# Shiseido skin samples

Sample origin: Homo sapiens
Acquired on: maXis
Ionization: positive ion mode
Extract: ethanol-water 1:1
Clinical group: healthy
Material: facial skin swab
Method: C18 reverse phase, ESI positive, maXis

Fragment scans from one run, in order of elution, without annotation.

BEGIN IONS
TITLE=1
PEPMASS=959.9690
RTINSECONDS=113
959.968 100
899.628 13
949.996 12
808.628 11
700.212 11
941.480 10
957.966 10
800.792 9
427.876 7
378.881 7
778.673 7
669.760 6
836.022 5
366.873 3
END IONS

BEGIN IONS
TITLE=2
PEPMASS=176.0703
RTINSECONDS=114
176.070 100
154.055 26
132.048 13
158.005 9
156.975 5
153.039 5
158.969 5
138.965 4
120.951 4
125.003 3
155.081 3
157.018 3
128.946 3
140.962 2
134.011 2
145.014 1
106.989 1
136.833 1
END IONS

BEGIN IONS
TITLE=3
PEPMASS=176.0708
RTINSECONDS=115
176.070 100
154.057 12
125.003 5
132.045 4
156.974 3
157.972 3
106.994 2
110.036 2
100.991 2
141.051 2
144.019 1
138.965 1
158.970 1
123.148 1
145.049 1
158.003 1
146.973 1
137.010 1
116.977 1
131.008 1
END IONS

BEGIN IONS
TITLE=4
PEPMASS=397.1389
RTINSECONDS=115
351.133 100
307.107 23
352.135 18
263.082 14
237.061 7
207.059 5
308.109 4
386.888 4
219.053 3
351.198 3
305.098 3
251.075 3
292.902 3
353.141 3
189.041 3
187.031 3
233.070 3
245.070 2
101.069 2
119.002 2
198.918 2
277.099 2
362.438 2
224.933 2
371.964 2
247.868 2
END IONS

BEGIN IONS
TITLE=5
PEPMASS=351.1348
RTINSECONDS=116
351.133 100
307.104 77
333.024 54
275.050 44
263.084 39
214.927 38
292.362 36
349.141 35
349.181 35
304.373 32
252.968 30
313.884 30
296.363 29
316.868 27
330.940 27
189.038 26
101.069 26
193.039 26
297.880 26
272.938 25
294.875 25
326.844 25
335.021 25
163.027 24
211.016 24
236.867 22
290.890 21
349.217 21
276.878 20
304.891 20
219.051 20
282.148 20
209.068 20
325.867 19
114.090 19
320.901 19
END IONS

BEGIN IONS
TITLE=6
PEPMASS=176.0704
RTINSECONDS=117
176.070 100
154.058 24
156.965 5
141.051 5
132.044 4
125.004 2
127.944 2
158.008 2
158.967 2
166.042 2
159.032 2
145.050 2
120.954 2
155.042 2
163.966 1
140.963 1
96.996 1
159.965 1
119.034 1
END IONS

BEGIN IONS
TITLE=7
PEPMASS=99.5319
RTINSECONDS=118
88.023 100
97.027 58
97.061 7
END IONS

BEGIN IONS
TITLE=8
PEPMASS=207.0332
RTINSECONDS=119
184.018 100
193.026 55
175.015 54
176.016 44
194.163 43
176.070 42
142.926 42
202.028 41
174.021 41
176.954 38
204.014 38
197.031 37
159.000 35
166.008 33
162.008 28
205.007 28
177.112 27
143.997 26
188.985 26
167.012 20
179.181 19
174.992 12
134.950 11
189.010 6
END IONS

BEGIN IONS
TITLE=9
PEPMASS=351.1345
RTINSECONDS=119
351.138 100
349.179 22
340.374 21
328.207 20
275.049 18
329.129 15
175.009 14
237.067 14
205.031 14
291.211 14
333.036 14
344.885 14
220.933 13
263.083 13
270.917 13
207.061 13
138.047 13
324.881 12
260.845 12
243.060 11
339.389 11
273.054 11
314.884 11
255.060 11
349.403 11
230.931 10
346.868 10
274.995 10
281.101 9
303.190 8
145.024 8
322.908 8
340.886 7
168.061 7
219.061 6
300.922 6
END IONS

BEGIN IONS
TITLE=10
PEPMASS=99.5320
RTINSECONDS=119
88.023 100
97.032 61
79.016 45
82.014 39
97.869 7
END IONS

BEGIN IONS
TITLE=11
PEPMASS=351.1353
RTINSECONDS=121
351.135 100
349.176 33
307.104 31
219.047 22
279.894 13
263.823 12
274.017 12
307.902 12
287.870 12
262.922 12
268.982 11
335.898 11
312.946 11
320.900 11
195.178 10
236.085 10
331.896 10
263.073 10
193.042 10
289.099 9
170.067 9
273.061 9
306.868 9
255.049 9
307.187 9
147.004 8
157.086 8
309.289 8
330.888 8
282.885 7
317.912 7
169.092 7
272.877 7
333.032 7
308.910 7
254.071 6
END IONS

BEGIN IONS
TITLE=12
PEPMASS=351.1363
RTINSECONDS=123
349.183 100
351.139 69
322.890 42
167.047 35
342.932 31
318.041 26
320.900 25
265.884 24
313.074 24
331.899 24
209.069 23
315.888 23
321.387 23
339.892 23
273.060 21
261.123 21
349.122 21
332.382 20
305.145 19
337.215 17
299.894 17
331.210 17
129.022 16
307.136 16
252.946 15
330.377 15
276.907 14
333.027 12
308.094 12
197.002 10
271.243 9
168.189 5
325.843 5
139.038 5
263.113 4
END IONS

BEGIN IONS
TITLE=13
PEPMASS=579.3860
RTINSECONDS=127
280.191 100
297.217 89
579.385 72
283.175 42
234.185 24
281.194 17
298.221 14
235.190 5
284.180 4
321.120 3
262.179 2
END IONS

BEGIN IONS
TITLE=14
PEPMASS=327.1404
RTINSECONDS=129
307.133 100
327.139 22
308.135 21
193.064 19
283.172 10
195.063 7
309.137 4
194.068 4
196.060 3
219.081 3
263.110 3
147.020 2
191.050 2
END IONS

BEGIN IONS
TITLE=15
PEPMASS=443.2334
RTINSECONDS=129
161.065 100
302.149 62
395.162 30
162.067 11
163.061 10
441.289 9
159.120 9
397.165 6
440.281 5
387.890 5
283.181 5
394.839 5
429.331 4
170.065 4
95.086 4
134.093 4
401.365 4
369.378 4
143.109 4
399.196 4
335.823 4
413.982 4
305.163 3
133.087 3
247.081 3
262.922 3
321.126 3
441.344 3
433.853 3
259.044 3
396.183 3
303.832 3
245.033 3
322.130 3
158.113 3
336.091 2
END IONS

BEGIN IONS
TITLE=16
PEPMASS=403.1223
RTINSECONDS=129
307.135 100
193.065 13
308.140 12
263.884 8
285.173 7
218.117 7
308.182 6
288.834 6
314.860 6
201.002 6
349.735 6
325.116 6
243.009 6
385.098 6
387.213 6
368.889 5
175.048 5
297.207 5
332.884 5
380.877 5
209.068 5
164.974 5
345.214 5
320.894 5
131.031 4
163.110 4
137.056 4
261.092 4
272.037 4
308.921 4
219.069 4
392.838 4
263.106 4
375.067 4
279.052 4
318.206 3
END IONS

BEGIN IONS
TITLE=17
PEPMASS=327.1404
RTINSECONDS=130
307.132 100
308.140 48
283.175 28
327.136 27
262.887 17
318.993 17
311.173 13
193.079 12
325.281 10
147.034 9
256.998 9
308.910 9
310.908 8
265.110 8
305.937 8
310.127 7
270.927 7
195.058 7
303.185 7
264.119 6
258.936 6
309.130 5
302.900 4
END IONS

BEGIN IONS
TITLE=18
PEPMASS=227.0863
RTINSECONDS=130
227.084 100
189.043 25
198.070 21
161.064 20
184.972 19
188.069 19
208.072 17
201.948 17
210.076 16
167.048 15
209.960 15
214.073 14
218.078 14
180.067 13
211.076 13
161.014 13
211.105 12
145.017 12
145.037 11
159.046 11
163.030 11
204.953 10
205.072 9
183.060 9
156.974 9
200.947 9
185.969 8
180.039 8
127.042 8
225.061 7
209.831 4
146.044 3
END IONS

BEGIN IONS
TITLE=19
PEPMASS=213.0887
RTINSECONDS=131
213.089 100
182.073 34
160.058 28
195.124 14
136.953 13
145.051 11
175.943 10
89.061 10
164.960 9
191.944 9
154.057 9
155.076 9
100.995 8
140.037 8
162.049 8
146.158 7
143.996 7
196.122 7
176.978 6
123.041 6
193.040 3
180.915 2
160.098 1
END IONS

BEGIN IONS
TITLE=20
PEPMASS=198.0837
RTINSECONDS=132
198.083 100
176.070 18
154.057 10
132.043 2
145.053 2
167.064 2
175.028 1
174.980 1
141.053 1
189.040 1
181.040 1
145.013 1
111.038 1
130.051 1
170.064 1
178.065 1
119.001 1
177.074 1
81.067 1
145.031 1
127.044 1
193.026 1
125.056 1
110.034 1
159.026 1
END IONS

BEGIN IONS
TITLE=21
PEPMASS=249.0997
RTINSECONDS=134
249.098 100
233.084 10
207.054 9
189.057 5
227.087 4
205.070 3
147.048 3
203.915 3
174.053 2
108.037 2
146.041 2
161.026 2
145.015 2
163.028 2
204.087 2
211.072 2
166.062 2
229.952 2
144.045 2
222.942 2
141.068 2
111.019 2
138.046 2
173.070 2
181.041 2
163.001 2
153.044 1
160.058 1
140.033 1
152.059 1
195.133 1
116.030 1
187.026 1
104.028 1
188.076 1
140.918 1
END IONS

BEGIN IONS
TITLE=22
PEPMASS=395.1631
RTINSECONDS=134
395.158 100
263.080 23
351.136 15
244.874 9
393.171 7
288.190 7
272.879 6
339.892 6
307.121 6
324.862 6
334.857 6
225.059 5
339.129 5
275.118 5
122.064 5
356.213 5
258.022 4
166.925 4
377.998 4
233.071 4
305.034 4
393.215 4
179.069 4
289.089 4
189.049 3
309.122 3
338.865 3
353.149 3
290.898 3
139.042 3
239.075 3
376.893 3
352.129 3
388.368 3
163.028 3
334.966 3
END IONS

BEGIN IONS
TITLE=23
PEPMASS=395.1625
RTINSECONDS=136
395.166 100
172.122 17
393.202 17
368.114 15
383.360 14
176.934 14
222.925 13
231.924 12
261.159 12
318.877 12
323.052 12
351.132 11
351.202 11
316.882 11
250.089 11
354.918 11
372.410 10
323.849 10
298.872 10
319.818 10
369.888 10
219.082 9
296.835 9
306.087 9
113.059 8
378.211 8
387.882 8
263.085 8
366.967 7
316.086 7
320.874 7
349.178 7
251.085 7
328.840 7
329.838 7
209.066 6
END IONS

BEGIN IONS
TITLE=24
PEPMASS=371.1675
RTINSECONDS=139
351.160 100
193.065 33
352.163 22
371.167 11
263.109 10
175.055 8
369.170 5
219.080 4
194.067 4
353.165 4
149.040 4
195.063 3
207.052 2
327.201 2
END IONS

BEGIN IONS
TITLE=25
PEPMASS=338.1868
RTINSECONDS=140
175.090 100
176.088 16
261.120 13
153.078 11
327.194 11
191.081 6
328.213 5
310.910 4
155.004 4
315.905 4
220.094 4
326.920 4
239.149 4
133.084 4
218.098 4
281.884 4
133.149 3
282.868 3
285.863 3
205.068 3
183.070 3
251.081 3
336.216 2
310.193 2
311.958 2
220.878 2
306.147 2
217.092 2
268.754 2
324.218 2
262.124 2
320.108 2
END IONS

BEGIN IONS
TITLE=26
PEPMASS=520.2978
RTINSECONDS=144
271.112 100
471.245 96
303.143 86
347.171 67
259.118 53
348.171 22
195.122 21
215.089 19
507.488 17
304.146 15
197.081 14
133.087 14
153.056 13
472.249 11
241.110 10
97.029 9
129.053 9
239.145 8
135.043 8
498.501 8
171.067 7
109.026 7
141.052 7
507.991 7
229.109 6
175.094 6
321.151 6
272.113 6
283.184 5
242.113 5
185.081 5
391.972 5
176.101 4
305.152 4
451.487 4
458.313 4
END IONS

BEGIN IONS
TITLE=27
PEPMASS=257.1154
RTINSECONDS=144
257.115 100
204.085 19
182.072 13
235.101 7
160.058 6
239.154 5
236.111 4
176.068 4
226.096 4
123.118 3
227.110 3
237.065 3
196.926 2
220.052 2
209.953 2
175.028 2
225.064 2
125.036 2
231.062 2
249.070 2
252.947 2
145.052 2
198.919 2
111.070 1
240.152 1
211.051 1
219.068 1
133.081 1
219.060 1
116.107 1
202.918 1
234.951 1
238.945 1
END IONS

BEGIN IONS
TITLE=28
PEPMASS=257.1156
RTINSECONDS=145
257.114 100
160.057 13
239.147 12
204.080 11
167.064 11
182.070 11
238.949 8
133.090 5
226.094 4
198.933 4
211.085 4
241.154 4
189.081 4
139.050 4
179.962 3
235.099 3
132.048 3
191.086 3
145.049 3
210.145 3
205.091 3
169.092 3
101.025 3
231.045 3
239.179 3
183.074 2
168.051 2
162.076 2
252.966 2
189.043 2
195.054 2
219.061 2
233.065 2
240.153 2
202.931 2
236.950 2
END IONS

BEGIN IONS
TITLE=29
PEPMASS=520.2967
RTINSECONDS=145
303.145 100
271.111 89
347.172 50
471.248 49
215.094 43
241.104 40
507.497 37
259.122 37
153.052 35
508.001 32
133.087 31
348.178 25
477.167 24
195.121 23
472.246 22
493.221 17
305.152 16
233.088 16
409.184 15
461.360 13
492.123 13
427.405 13
435.224 13
342.948 13
431.155 13
127.039 12
322.068 12
499.238 12
97.027 12
206.995 12
472.282 12
304.156 11
475.836 11
472.820 11
447.531 11
321.156 11
END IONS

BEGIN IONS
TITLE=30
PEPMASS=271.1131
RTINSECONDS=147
271.111 100
234.952 32
255.097 18
252.962 14
251.085 13
189.042 10
205.096 10
139.051 9
235.073 9
140.041 9
207.053 8
240.088 8
224.061 8
117.034 8
173.089 7
163.038 7
235.956 7
138.043 7
161.051 7
188.063 6
89.060 6
212.088 6
125.037 6
85.026 5
198.050 5
149.010 5
249.067 4
254.131 4
190.066 4
269.252 4
205.041 3
228.124 3
250.129 2
196.061 2
254.290 1
END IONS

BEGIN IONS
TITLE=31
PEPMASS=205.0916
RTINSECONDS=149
205.091 100
183.079 20
161.065 14
189.042 3
139.053 2
174.074 1
145.019 1
181.037 1
152.061 1
184.079 1
163.028 1
END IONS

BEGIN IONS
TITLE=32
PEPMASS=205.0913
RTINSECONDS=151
205.092 100
183.079 39
161.066 22
175.953 13
133.979 10
162.067 8
185.972 8
159.974 8
186.962 8
95.091 7
105.029 7
170.961 7
172.108 7
197.119 7
182.959 7
188.023 7
161.939 6
163.027 5
173.932 3
162.035 3
95.926 3
END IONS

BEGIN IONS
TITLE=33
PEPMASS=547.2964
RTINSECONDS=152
347.171 100
391.199 45
303.145 45
259.117 40
153.054 27
241.108 24
348.175 21
197.081 18
304.150 13
195.124 13
515.271 12
239.150 11
215.091 10
133.087 10
109.029 9
392.201 9
285.131 8
365.191 6
151.097 5
216.101 5
321.156 5
305.159 4
347.217 4
516.275 4
435.218 4
171.066 4
177.110 3
261.133 3
260.123 3
242.109 3
349.179 3
109.066 3
329.160 2
409.206 2
283.180 2
125.060 2
END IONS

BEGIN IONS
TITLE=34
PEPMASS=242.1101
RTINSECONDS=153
242.108 100
167.065 22
189.074 16
220.108 12
211.101 12
198.984 11
123.032 9
230.929 8
157.096 8
152.059 7
154.075 7
224.022 7
205.116 6
225.991 6
145.051 6
223.168 6
196.136 2
180.953 2
107.045 1
223.929 1
185.903 1
139.047 1
END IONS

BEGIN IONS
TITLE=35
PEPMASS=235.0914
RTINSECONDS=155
235.091 100
138.033 19
147.040 15
160.045 9
213.076 7
184.935 5
204.069 5
191.064 5
217.951 4
182.064 4
219.056 4
179.000 4
216.943 4
209.067 4
214.077 4
161.045 3
133.084 3
181.044 3
160.988 3
181.064 3
231.033 3
200.942 3
198.931 3
221.011 2
223.022 2
END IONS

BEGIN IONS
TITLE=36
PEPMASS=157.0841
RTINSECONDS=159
157.084 100
95.088 11
124.974 7
115.966 4
113.025 2
151.004 2
144.025 2
131.974 2
133.975 2
113.948 2
123.079 2
145.006 2
142.093 1
141.087 1
102.966 1
END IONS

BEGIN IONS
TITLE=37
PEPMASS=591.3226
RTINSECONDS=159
391.196 100
241.107 30
259.117 28
347.169 27
197.084 22
195.124 21
153.056 21
109.030 18
285.133 16
559.298 13
479.246 12
392.198 11
239.150 10
215.099 10
409.215 10
242.108 10
303.140 10
435.214 9
283.172 9
437.240 8
196.128 8
175.096 7
389.196 7
171.062 5
584.969 5
438.934 5
163.039 5
348.173 5
135.058 5
293.858 5
424.838 5
265.157 5
303.192 5
546.779 5
306.151 5
159.078 4
END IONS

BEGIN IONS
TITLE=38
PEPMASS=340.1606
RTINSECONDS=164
340.160 100
338.152 11
329.104 8
133.087 8
303.143 7
109.027 7
195.125 7
197.082 6
167.070 5
249.122 5
338.658 5
239.150 4
337.145 4
215.090 4
320.103 4
87.051 3
275.873 3
251.078 3
185.075 3
183.934 3
317.134 3
173.084 3
219.127 3
219.085 3
175.091 3
179.067 2
195.059 2
306.256 2
240.077 2
241.135 2
317.881 2
300.129 2
242.918 2
188.026 2
285.136 2
175.074 2
END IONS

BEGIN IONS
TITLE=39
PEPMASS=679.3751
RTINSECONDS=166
435.222 100
391.196 94
479.249 73
347.169 69
241.106 37
285.133 36
647.351 33
303.143 31
153.053 24
259.117 23
480.253 21
436.226 21
523.276 21
392.199 17
133.086 17
109.028 14
329.162 14
239.149 13
283.179 12
348.176 12
177.110 9
648.355 9
197.082 7
215.092 7
221.142 6
127.038 5
171.065 5
305.161 4
125.057 4
393.202 4
349.183 4
524.276 4
330.161 4
260.124 4
304.143 3
141.053 3
END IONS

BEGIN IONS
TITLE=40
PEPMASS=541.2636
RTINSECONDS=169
541.259 100
539.274 26
392.788 9
381.202 9
451.484 9
353.177 8
488.241 8
273.847 8
446.861 8
499.004 7
411.489 7
351.429 6
361.169 6
405.849 6
508.044 6
469.101 6
409.111 6
243.122 6
539.342 6
330.972 6
160.996 5
181.050 5
288.016 5
323.846 5
428.853 5
321.122 5
165.049 5
290.978 5
424.100 4
304.075 4
535.755 4
454.331 4
481.251 4
334.066 4
454.092 4
486.958 4
END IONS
